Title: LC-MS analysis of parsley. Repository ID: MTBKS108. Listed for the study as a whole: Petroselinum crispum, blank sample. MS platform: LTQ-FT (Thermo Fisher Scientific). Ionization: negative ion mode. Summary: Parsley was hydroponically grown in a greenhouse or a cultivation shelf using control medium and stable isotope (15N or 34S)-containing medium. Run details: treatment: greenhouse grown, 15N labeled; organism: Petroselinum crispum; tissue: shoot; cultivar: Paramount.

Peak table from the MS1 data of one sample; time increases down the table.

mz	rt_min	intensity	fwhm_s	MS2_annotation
269.0456	5.69	1.3e4	329
158.9787	9.62	4.7e4	55
272.9593	9.92	7.6e5	55
402.9173	9.92	5.3e5	55
288.9369	9.92	4.5e5	73
304.9145	9.92	1.4e5	73
174.9562	9.92	3.7e4	73
355.0878	12.02	5.1e4	47
181.0718	12.28	4.3e5	80
225.0617	12.28	2.0e5	62	C7H13O8-
237.0618	12.54	1.6e5	112
503.1620	12.54	1.3e5	63
507.1572	12.79	1.0e5	78
579.1780	12.79	6.7e4	96
405.1015	13.09	7.6e6	50
387.1144	13.09	2.7e6	50
341.1089	13.09	1.9e6	50
549.1669	13.32	1.1e6	50
891.2829	13.32	6.3e5	65
207.0512	13.32	1.9e5	94
781.1958	13.32	1.6e5	76
439.0759	13.32	9.3e4	201
551.1818	13.85	1.3e6	95
209.0668	13.85	1.1e6	95	C7H13O7-
179.0563	13.85	1.7e5	46
371.1193	13.85	1.2e5	46
736.6680	13.85	1.9e4	110
475.1301	14.93	2.7e5	86
445.1202	14.93	5.4e4	54
515.1248	14.93	4.5e4	69
647.2037	14.93	4.2e4	69
685.1818	14.93	3.3e4	293
647.1045	14.93	2.8e4	107
304.9918	14.93	2.4e4	88
817.2439	14.93	2.1e4	72
615.1111	14.93	8.2e3	69
567.0413	15.24	1.6e4	138
533.1357	15.52	2.6e5	73
191.0198	15.52	2.1e5	72
421.0024	15.52	1.6e5	54
763.1162	15.52	1.2e5	54
695.1878	15.52	4.3e4	54
650.9849	15.52	3.5e4	54
383.0465	15.52	3.0e4	54
436.9654	15.52	2.2e4	54
631.1095	15.52	2.1e4	54
779.0785	15.52	1.9e4	54
435.9571	15.52	1.9e4	73
518.9739	15.52	1.5e4	54
876.2534	15.52	1.2e4	54
458.9577	15.52	1.1e4	54
326.9423	15.52	1.1e4	73
853.2097	15.52	9.0e3	73
288.9892	15.52	7.5e3	54
388.1175	16.14	1.0e4	222
729.2283	16.14	7.8e3	147
362.9969	16.45	2.1e4	147
304.9918	16.76	1.7e4	93
320.9548	17.07	8.3e3	93
471.1490	18.32	1.5e4	94
347.0022	18.32	7.8e3	150
175.0249	18.63	3.7e4	112	C6H7O6-
517.1402	18.63	3.4e4	131
351.0565	18.63	1.3e4	75
389.0128	18.63	1.1e4	75
643.1706	20.20	3.7e4	76
297.1190	20.52	8.3e4	76
343.1244	20.52	6.2e4	57
549.1664	20.52	3.2e4	57
503.1610	20.52	1.8e4	76
203.0197	20.84	3.0e4	95	C7H7O7-
337.0777	20.84	1.2e4	76
173.0092	20.84	7.8e3	114
191.0198	21.15	8.7e4	75
295.1034	21.46	5.3e4	76	C11H19O9-
283.1034	21.78	2.1e4	76	C10H19O9-
253.0929	23.05	2.1e4	77
337.0777	23.05	7.2e3	77
617.1257	23.38	5.6e4	77
481.1924	24.33	2.1e4	113
413.1297	24.33	1.1e4	76
661.1824	24.65	5.1e4	94
265.0929	24.65	1.5e4	75
223.0281	24.65	7.6e3	75
415.1459	25.27	2.4e4	94
369.1399	25.27	1.8e4	75
243.0639	25.27	1.1e4	56
487.1666	25.27	9.2e3	149
685.1823	25.58	1.3e5	56
359.0983	25.58	2.6e4	149
645.1877	25.89	5.9e4	74
339.1298	25.89	3.6e4	129
479.1766	25.89	3.0e4	74
477.1244	25.89	2.8e4	92
385.1340	25.89	2.4e4	74
491.1397	25.89	1.8e4	74
639.2154	25.89	1.3e4	56
455.1412	25.89	1.0e4	111
661.1825	26.20	9.0e4	74	C24H37O21-
439.1454	26.20	3.5e4	111
483.0792	26.20	3.3e4	92
265.0930	26.20	1.8e4	74
317.0882	26.20	6.7e3	74
393.1767	26.51	6.1e4	74
383.1235	26.51	2.7e4	147
425.1661	26.51	2.2e4	202
343.1065	26.51	1.4e4	111
351.1293	26.51	1.0e4	74
321.0832	26.51	9.0e3	55
795.2360	26.51	7.2e3	111
389.1090	26.82	9.8e4	74
457.1559	26.82	1.7e4	167
310.1223	26.82	1.1e4	129
501.1233	26.82	7.2e3	74
541.0978	27.12	5.4e5	74
295.1035	27.12	2.4e5	74	C11H19O9-
421.1348	27.12	1.5e5	129
540.1007	27.12	1.1e5	55
375.1295	27.12	7.2e4	74
397.1348	27.12	4.7e4	74
325.1141	27.12	3.4e4	74
451.1457	27.12	3.3e4	74
329.0878	27.12	2.6e4	148
379.1608	27.12	2.2e4	92
511.2031	27.12	2.2e4	74
357.1197	27.12	2.1e4	110
405.1407	27.12	1.9e4	74
675.2718	27.12	7.0e3	128
475.1473	27.43	2.8e4	74
429.1069	27.43	2.6e4	54
287.0565	27.43	1.6e4	92
369.0963	27.43	8.7e3	183
611.2215	27.43	8.7e3	73
567.1052	27.43	7.8e3	147
423.1513	27.43	7.5e3	110
443.1226	27.74	6.9e5	54
441.1616	27.74	7.3e4	110
395.1560	27.74	5.8e4	91	C16H27O11-
507.1714	27.74	4.6e4	165
773.3417	27.74	2.2e4	73
411.1730	27.74	1.2e4	128
557.2094	27.74	1.0e4	73
399.1416	27.74	8.3e3	110
327.1299	28.03	8.3e4	54
361.1147	28.03	5.4e4	73
391.1608	28.03	4.7e4	91
311.1349	28.03	4.6e4	109
429.1629	28.03	2.5e4	128
383.1564	28.03	1.7e4	220
535.1669	28.03	1.7e4	73
315.1089	28.03	1.4e4	73
387.1164	28.03	1.1e4	73
367.1244	28.03	9.1e3	91
447.1506	28.33	1.6e5	55
407.1558	28.33	8.9e4	73	C17H27O11-
471.1718	28.33	3.0e4	109
335.1350	28.33	3.0e4	73
361.1503	28.33	2.8e4	73
487.1660	28.33	9.9e3	73
409.1715	28.64	5.4e5	146	C17H29O11-
481.1925	28.64	1.2e5	91
461.1291	28.64	5.1e4	73
553.1769	28.64	4.2e4	92
279.1087	28.64	2.8e4	128
459.1721	28.64	1.7e4	91
331.0672	28.64	1.6e4	73
327.1086	28.64	1.6e4	109
491.1399	28.64	1.5e4	91
413.1671	28.64	1.4e4	128
293.0877	28.64	1.3e4	91
369.1399	28.64	9.8e3	55
613.2333	28.64	8.3e3	165
539.1980	28.95	1.9e5	55
381.1767	28.95	1.5e5	165	C16H29O10-
389.1087	28.95	4.3e4	73
611.2194	28.95	3.9e4	92
393.1769	28.95	3.9e4	73
443.1772	28.95	3.0e4	73
397.1719	28.95	2.4e4	73
335.1713	28.95	1.4e4	55
625.1971	28.95	1.3e4	146
423.0601	29.25	1.8e5	92	C15H19O12S-
463.1106	29.25	5.5e4	110
419.1195	29.25	2.2e4	92
503.1408	29.25	1.9e4	92
409.1344	29.56	9.7e4	55
455.1770	29.56	5.9e4	92
433.1350	29.56	4.7e4	55
439.1454	29.56	4.5e4	55
401.1095	29.56	2.3e4	146
365.1829	29.56	1.3e4	92
475.1448	29.56	1.1e4	73
299.0773	29.86	2.5e5	55
361.1139	29.86	1.9e5	55
345.0829	29.86	1.4e5	55	C14H17O10-
407.1558	29.86	9.9e4	55
341.1449	29.86	6.1e4	92
323.1347	29.86	5.7e4	146
361.1504	29.86	4.9e4	55
405.1399	29.86	4.8e4	74
593.1721	29.86	2.2e4	110
307.1040	29.86	7.8e3	110
353.1456	30.17	1.0e5	56
549.1458	30.17	3.4e4	73
473.1890	30.17	3.3e4	110
409.1717	30.49	1.3e6	73	C17H29O11-
363.1663	30.49	2.5e5	109	C16H27O9-
351.1298	30.49	1.3e5	109	C14H23O10-
795.2921	30.49	1.1e5	55
715.3063	30.49	7.2e4	55
355.1069	30.49	6.2e4	55
379.1613	30.49	6.1e4	109
427.1808	30.49	3.0e4	127
813.3441	30.49	2.6e4	109
291.1089	30.49	1.9e4	109
345.1192	30.49	1.5e4	91
497.1889	30.49	1.5e4	199
371.1008	30.49	9.1e3	91
431.1197	30.77	7.8e5	73	C18H23O12-
541.2139	30.77	2.5e5	128
309.1193	30.77	1.2e5	91
495.2077	30.77	1.1e5	109
377.1453	30.77	7.9e4	90
511.2025	30.77	4.8e4	55
311.0984	30.77	2.3e4	73
435.1515	30.77	1.5e4	54
161.0457	30.77	1.1e4	714
337.1140	30.77	1.1e4	108
569.1666	30.77	8.4e3	73
727.1934	31.08	3.0e5	54
337.1507	31.08	9.1e4	90
279.1088	31.08	7.5e4	71
315.0723	31.08	7.0e4	54
461.2032	31.08	3.1e4	54
405.1768	31.08	3.0e4	127
643.2826	31.08	2.6e4	73
453.1927	31.08	8.6e3	214
450.1715	31.08	7.4e3	109
456.1815	31.08	7.3e3	90
475.1454	31.38	8.3e5	53	C20H27O13-
433.0988	31.38	3.5e5	53	C17H21O13-
395.1924	31.38	1.9e5	72
533.1512	31.38	7.6e4	89
457.1927	31.38	5.6e4	72
391.1244	31.38	4.9e4	71
411.1883	31.38	4.3e4	126
479.2107	31.38	8.5e3	144
690.6166	31.38	7.1e3	126
411.1508	31.67	5.4e5	53	C16H27O12-
535.1660	31.67	9.2e3	89
301.0567	31.97	1.8e5	89	C12H13O9-
353.1141	31.97	2.5e4	108
481.1334	31.97	2.4e4	71
595.1869	31.97	1.9e4	108
447.1142	32.27	7.7e5	72
461.1302	32.27	1.7e5	53
395.1560	32.27	5.7e4	72
293.1242	32.27	3.0e4	126
383.1927	32.27	2.9e4	72
357.1194	32.27	2.2e4	54
467.1811	32.27	1.2e4	230
523.2032	32.56	1.8e5	125	C22H35O14-
373.1141	32.56	5.7e4	54
477.1971	32.56	4.8e4	91
505.1580	32.56	1.7e4	72
499.2027	32.56	1.3e4	126
417.1403	32.56	8.1e3	309
391.1610	32.87	6.7e5	72
393.1771	32.87	2.4e5	141	C17H29O10-
365.1455	32.87	1.5e5	54	C15H25O10-
449.1670	32.87	1.4e5	72
507.2067	32.87	7.3e4	72
485.1857	32.87	6.5e4	54
553.2118	32.87	1.5e4	108
335.1345	32.87	1.5e4	126
221.0669	32.87	7.5e3	231
359.0984	33.17	7.2e5	91
405.1769	33.17	8.8e4	71
451.1823	33.17	5.9e4	89
343.1036	33.17	5.7e4	72
597.2017	33.17	4.6e4	55
569.2095	33.17	3.4e4	89
323.1349	33.17	2.7e4	55
611.2173	33.17	2.4e4	71
423.1508	33.48	1.3e6	71	C17H27O12-
501.1251	33.48	2.5e5	89	C21H25O14-
479.1800	33.48	1.1e5	105
469.1934	33.48	7.9e4	87
405.1401	33.48	4.2e4	107
549.1809	33.48	3.7e4	87
537.1837	33.48	1.8e4	253
403.1241	33.48	1.6e4	155
525.2187	33.75	1.8e5	87
377.1456	33.75	1.5e5	69	C16H25O10-
539.1978	33.75	6.8e4	87
793.1229	33.75	5.1e4	69
421.1720	33.75	4.4e4	87
377.1819	33.75	3.7e4	123
419.1559	33.75	2.7e4	69
483.1732	33.75	1.8e4	87
647.2200	33.75	1.6e4	123
431.1558	34.05	2.0e6	52	C19H27O11-
477.1616	34.05	5.7e5	87
855.3094	34.05	5.4e4	86
495.2059	34.05	3.4e4	136
423.1876	34.05	2.1e4	123
375.1659	34.05	2.0e4	118
515.2331	34.05	1.4e4	105
521.1875	34.32	9.3e4	84
449.1668	34.62	8.0e5	66
405.1768	34.62	6.3e5	66	C18H29O10-
899.3401	34.62	5.0e5	100
527.2345	34.62	4.9e5	66	C22H39O14-
457.1353	34.62	1.9e5	50
383.1018	34.62	8.9e4	102
379.1617	34.62	7.3e4	66
507.2069	34.62	5.3e4	84
487.1457	34.62	3.8e4	100
343.1035	34.62	3.6e4	100
363.1660	34.62	3.4e4	84
504.1455	34.62	2.5e4	86
387.1310	34.62	1.8e4	166
373.1145	34.62	1.7e4	118
445.1351	34.92	4.2e6	50	C19H25O12-
881.3293	34.92	3.4e5	68
607.1870	34.92	1.6e4	152
920.8689	34.92	1.2e4	81
393.1770	35.15	9.9e5	50
413.1668	35.15	4.7e5	68
367.1612	35.15	4.5e5	68	C15H27O10-
285.0620	35.15	3.0e5	98	C12H13O8-
895.3068	35.15	2.9e5	68
481.1940	35.15	1.7e5	86
797.3472	35.15	1.3e5	120
565.2509	35.15	5.9e4	81
435.1873	35.15	5.8e4	118
796.3291	35.15	3.9e4	99
395.1938	35.15	3.5e4	152
307.1401	35.45	2.5e4	68
457.1927	35.45	1.3e4	118
417.1038	35.75	6.4e6	50	C17H21O12-
323.1346	35.75	8.5e5	50	C13H23O9-
517.1524	35.98	1.5e5	99
425.1666	36.28	7.8e5	66	C17H29O12-
461.1669	36.28	1.3e5	84
437.2037	36.28	5.7e4	149
409.1712	36.28	4.8e4	116
569.2097	36.28	3.5e4	48
497.1921	36.28	3.2e4	66
379.1613	36.55	7.9e5	67	C16H27O10-
293.1244	36.55	3.1e5	67	C12H21O8-
523.2036	36.55	2.4e5	53
521.1881	36.55	1.6e5	49	C22H33O14-
529.2503	36.55	8.3e4	85
509.2200	36.55	6.2e4	80
487.1457	36.55	6.2e4	118
325.0932	36.85	3.4e6	50
609.1469	36.85	6.9e5	85
483.2089	36.85	4.9e5	99	C20H35O13-
457.1355	36.85	4.4e5	85
751.2669	36.85	2.2e5	131
459.1874	36.85	9.9e4	81
443.1548	36.85	2.7e4	81
553.2075	36.85	1.6e4	116
639.1562	37.09	4.9e5	47
811.3183	37.09	4.7e4	81
685.1609	37.39	2.8e5	65
479.2145	37.39	6.1e4	81
361.1509	37.39	4.5e4	118
449.2019	37.39	2.6e4	180
365.1832	37.39	1.9e4	129
407.1938	37.39	1.2e4	149
507.2080	37.63	1.2e6	81	C22H35O13-
461.2030	37.63	6.4e5	81
431.1561	37.63	3.9e5	77
531.1718	37.63	3.7e5	51	C23H31O14-
387.1663	37.63	2.0e5	113
533.1490	37.63	8.5e4	83
609.2762	37.63	2.0e4	96
995.3872	37.63	1.9e4	65
607.2628	37.94	8.4e4	111
519.1714	37.94	4.8e4	45
565.2498	38.13	1.4e6	48
757.2536	38.13	6.6e5	65
519.2442	38.13	4.9e5	48
967.4025	38.13	4.0e5	81
355.1025	38.13	9.8e4	81
385.1141	38.13	6.4e4	131
481.2646	38.13	4.1e4	151
887.3769	38.13	3.3e4	63
563.2350	38.44	1.1e6	63
485.2241	38.44	8.8e5	69
509.2242	38.44	7.2e5	51
695.1462	38.44	6.6e5	63
439.2186	38.44	5.7e5	69
463.2184	38.44	3.1e5	51
509.1512	38.44	1.5e5	81
517.1575	38.44	1.0e5	146
335.1351	38.44	7.4e4	121
553.2128	38.44	3.9e4	97
